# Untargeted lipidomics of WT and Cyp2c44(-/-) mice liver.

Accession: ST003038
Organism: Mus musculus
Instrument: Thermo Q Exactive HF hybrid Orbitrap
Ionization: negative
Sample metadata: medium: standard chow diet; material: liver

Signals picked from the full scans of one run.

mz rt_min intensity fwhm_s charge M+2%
464.3152 6.01 9.9e5 6 1 -
479.3747 6.07 7.9e5 11 - -
344.2805 6.09 1.4e6 4 - -
387.2759 6.09 1.3e6 6 - -
425.3281 6.09 1.3e6 6 - -
299.2599 6.09 9.9e5 11 - -
739.3679 6.09 7.7e5 4 - -
559.3427 6.09 7.7e5 5 - -
704.4150 6.09 7.0e5 7 - -
415.2713 6.09 6.9e5 7 - -
618.3417 6.09 5.3e5 5 - -
654.5082 6.09 5.2e5 4 - -
694.4303 6.09 4.4e5 6 - -
425.2924 6.09 4.2e5 10 - -
667.4783 6.09 3.9e5 12 - -
293.1799 6.09 3.8e5 11 - -
842.4828 6.09 3.7e5 7 - -
571.3432 6.09 3.6e5 5 - -
472.1563 6.09 3.1e5 10 - -
685.5238 6.09 2.5e5 10 - -
725.3878 6.10 8.1e5 4 - -
507.4059 6.10 8.0e5 11 1 -
488.0743 6.10 7.6e5 5 - -
730.4305 6.10 7.3e5 5 - -
826.4883 6.10 7.1e5 12 1 -
214.9693 6.10 6.5e5 32 - -
627.5189 6.10 6.4e5 4 - -
549.4167 6.10 5.8e5 10 1 -
311.1698 6.10 5.6e5 6 - -
490.0717 6.10 5.0e5 5 - -
738.4214 6.10 4.2e5 4 - -
433.2089 6.10 4.1e5 11 - -
325.1848 6.10 3.7e5 7 - -
916.4824 6.10 3.4e5 6 - -
608.4613 6.10 3.4e5 10 - -
289.0937 6.10 3.3e5 11 - -
517.2651 6.10 3.2e5 10 - -
919.5020 6.10 3.2e5 10 - -
426.3683 6.10 3.0e5 14 - -
709.4893 6.10 3.0e5 10 - -
453.2860 6.10 2.9e5 8 - -
257.0670 6.10 2.3e5 7 - -
489.3067 6.12 1.1e6 5 1 -
636.3500 6.12 1.1e6 6 - -
950.4889 6.12 7.6e5 10 1 -
922.4574 6.12 4.8e5 6 - -
683.5099 6.12 4.5e5 21 - -
595.4219 6.12 4.3e5 10 - -
309.1750 6.12 4.1e5 8 - -
625.4321 6.12 4.0e5 8 - -
515.1689 6.12 4.0e5 5 - -
247.0825 6.12 3.7e5 11 - -
884.4944 6.12 3.5e5 8 - -
626.4713 6.12 3.4e5 11 - -
359.1353 6.12 3.3e5 10 - -
539.4325 6.14 9.5e5 16 1 -
465.3586 6.14 4.4e5 10 - -
563.4312 6.14 3.9e5 10 - -
519.4055 6.14 3.8e5 9 - -
535.4007 6.14 3.6e5 8 - -
469.3172 6.14 3.6e5 8 - -
711.5051 6.14 3.4e5 11 - -
538.4197 6.14 2.8e5 11 - -
297.1537 6.14 2.6e5 6 - -
632.3580 6.14 2.3e5 10 - -
385.2606 6.14 2.1e5 12 - -
523.4007 6.16 1.3e6 11 1 -
581.4424 6.16 1.1e6 13 1 -
265.1481 6.16 1.1e6 10 - -
631.4737 6.16 1.0e6 5 - -
460.3649 6.16 7.6e5 5 - -
379.3224 6.16 6.6e5 5 - -
695.5102 6.16 4.5e5 12 - -
593.4428 6.16 4.2e5 12 - -
607.4582 6.16 4.1e5 14 - -
669.4941 6.16 3.7e5 6 - -
697.4887 6.16 3.6e5 5 - -
203.0565 6.16 3.2e5 5 - -
435.1886 6.16 3.0e5 5 - -
385.1504 6.16 2.8e5 6 - -
341.1246 6.16 2.8e5 5 - -
624.4572 6.16 2.7e5 7 - -
613.4330 6.16 2.0e5 7 - -
594.3781 6.18 1.3e6 5 1 -
481.4264 6.18 8.9e5 7 1 -
397.3327 6.18 7.7e5 6 - -
399.2757 6.18 6.9e5 6 - -
550.3157 6.18 6.7e5 5 - -
552.4356 6.18 4.8e5 12 - -
627.4840 6.18 4.5e5 11 - -
477.2346 6.18 3.6e5 11 - -
367.3216 6.18 2.9e5 9 - -
542.4152 6.18 2.3e5 6 - -
269.2123 6.18 2.2e5 5 - -
737.5214 6.18 2.1e5 6 - -
301.1666 6.18 1.8e5 8 - -
227.2020 6.20 6.1e5 5 - -
357.2654 6.20 6.0e5 3 - -
486.3800 6.20 5.1e5 5 - -
325.2762 6.20 5.0e5 5 - -
681.4942 6.20 4.5e5 13 - -
652.5305 6.20 4.3e5 5 1 -
411.2761 6.20 4.3e5 3 - -
325.2398 6.20 4.2e5 5 - -
239.0927 6.20 2.3e5 16 - -
213.1135 6.20 2.2e5 18 - -
922.5325 6.20 2.2e5 5 - -
360.2684 6.21 1.5e6 5 - -
370.2965 6.21 1.0e6 7 1 -
362.2654 6.21 4.8e5 5 - -
417.3159 6.23 4.7e5 5 - -
725.4820 6.23 4.5e5 6 - -
416.3178 6.25 9.7e5 5 - -
383.3548 6.27 1.2e6 5 1 -
215.1290 6.27 1.7e5 5 - -
636.3492 6.29 1.3e6 7 1 -
315.2333 6.29 9.2e5 3 - -
569.4059 6.29 4.7e5 8 - -
283.1192 6.29 3.7e5 39 - -
285.2076 6.29 2.1e5 15 - -
442.3330 6.30 1.2e6 4 - -
558.3339 6.30 1.2e6 5 1 38
450.2987 6.30 1.1e6 5 1 -
568.1137 6.30 1.0e6 6 - -
299.2239 6.30 9.6e5 8 - -
469.3535 6.30 7.7e5 9 - -
750.4927 6.30 3.1e5 4 - -
808.4772 6.30 2.4e5 7 - -
695.4744 6.30 1.9e5 14 - -
241.1448 6.30 1.9e5 9 - -
339.2100 6.32 1.3e6 5 1 27
569.4778 6.32 2.5e5 9 - -
886.5091 6.32 2.0e5 10 - -
371.2207 6.34 6.3e5 4 - -
860.4911 6.34 3.4e5 6 - -
696.5143 6.34 1.9e5 9 - -
403.1591 6.36 1.5e6 5 1 -
660.3876 6.36 2.6e5 4 - -
457.2086 6.36 1.9e5 8 - -
652.3836 6.37 1.5e6 5 1 -
666.3989 6.37 1.5e6 5 1 -
295.2287 6.37 1.2e6 5 - -
313.2756 6.37 1.2e6 5 - -
635.4927 6.37 1.1e6 4 - -
537.4170 6.37 9.5e5 17 - -
583.4571 6.37 8.7e5 10 1 -
439.3438 6.37 8.1e5 9 - -
452.3178 6.37 8.0e5 4 - -
595.4583 6.37 8.0e5 31 1 -
527.4321 6.37 6.7e5 21 - -
521.4214 6.37 5.6e5 21 - -
621.4736 6.37 5.3e5 29 - -
357.3019 6.37 5.0e5 6 - -
409.3327 6.37 4.7e5 28 - -
259.0825 6.37 4.2e5 31 - -
651.4841 6.37 4.1e5 31 - -
441.3961 6.37 3.9e5 14 - -
429.2861 6.37 3.5e5 5 - -
599.4526 6.37 3.4e5 10 - -
514.4200 6.37 3.1e5 14 - -
383.2810 6.37 2.8e5 7 - -
571.4576 6.37 2.8e5 21 - -
419.2295 6.37 2.4e5 6 - -
613.4671 6.37 2.4e5 12 - -
381.3016 6.37 2.4e5 14 - -
283.1555 6.37 2.3e5 10 - -
693.5304 6.37 2.3e5 17 - -
626.5078 6.37 2.2e5 6 - -
753.5521 6.37 2.2e5 10 - -
463.2193 6.37 2.2e5 13 - -
707.5458 6.37 2.1e5 9 - -
291.1451 6.37 2.0e5 9 - -
397.2598 6.37 1.9e5 7 - -
551.4326 6.39 1.2e6 31 - -
657.4887 6.39 8.2e5 7 1 -
1003.6741 6.39 6.9e5 12 - -
526.4198 6.39 6.2e5 12 - -
611.4538 6.39 5.7e5 20 1 -
343.2499 6.39 5.5e5 10 - -
475.2190 6.39 4.1e5 15 - -
555.4270 6.39 3.9e5 15 - -
311.2601 6.39 3.2e5 9 - -
577.4475 6.39 3.1e5 21 - -
245.0669 6.39 2.8e5 24 - -
203.0563 6.39 2.6e5 7 - -
521.2603 6.39 2.6e5 8 - -
525.4506 6.39 2.5e5 5 - -
721.5264 6.39 2.5e5 11 - -
693.4944 6.39 2.3e5 20 - -
519.2453 6.39 2.2e5 6 - -
665.5342 6.39 2.1e5 9 - -
649.4688 6.39 2.0e5 13 - -
707.5100 6.39 1.8e5 8 - -
311.1507 6.41 2.2e5 10 - -
531.3172 6.41 2.0e5 11 - -
493.3899 6.42 1.1e6 10 1 -
325.2754 6.44 7.6e5 5 - -
522.4246 6.44 2.5e5 15 - -
491.3141 6.46 1.3e6 5 - -
427.2713 6.46 1.1e6 4 - -
